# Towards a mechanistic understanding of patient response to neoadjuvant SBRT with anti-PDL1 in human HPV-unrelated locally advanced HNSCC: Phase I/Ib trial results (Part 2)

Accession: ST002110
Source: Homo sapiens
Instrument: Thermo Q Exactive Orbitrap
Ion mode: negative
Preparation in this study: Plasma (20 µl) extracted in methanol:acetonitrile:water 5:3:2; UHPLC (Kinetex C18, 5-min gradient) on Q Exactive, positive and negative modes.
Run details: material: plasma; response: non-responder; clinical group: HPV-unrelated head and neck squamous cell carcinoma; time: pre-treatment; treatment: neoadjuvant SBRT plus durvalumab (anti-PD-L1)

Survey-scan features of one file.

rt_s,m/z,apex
285,391.020,5.0e3
287,106.003,6.0e3
288,118.925,3.8e4
288,93.000,5.3e3
288,120.895,5.3e3
288,157.024,5.0e3
288,183.066,4.4e3
288,88.986,4.6e4
288,172.105,6.7e3
288,213.149,6.2e3
288,110.974,5.4e3
288,112.022,5.1e3
288,154.086,4.9e3
288,153.041,4.8e3
288,156.954,4.6e3
288,145.024,4.6e3
288,143.007,4.4e3
288,190.072,4.2e3
288,130.094,4.2e3
288,196.072,4.2e3
289,180.972,5.0e3
289,209.067,4.1e3
290,92.013,4.3e3
290,79.016,7.0e3
290,154.013,3.7e3
291,131.035,1.7e4
291,190.061,5.1e3
291,377.005,4.9e3
292,157.024,5.6e3
293,178.962,5.0e3
293,131.081,5.0e3
293,139.075,4.9e3
293,96.983,4.6e3
293,217.072,4.1e3
293,126.934,3.9e3
294,434.724,3.9e3
294,159.939,4.6e3
294,181.072,4.4e3
295,128.009,6.1e3
295,175.071,4.7e3
295,192.910,4.3e3
296,122.974,3.8e3
296,118.925,3.6e4
297,106.003,6.6e3
298,118.925,3.4e4
298,167.070,4.1e3
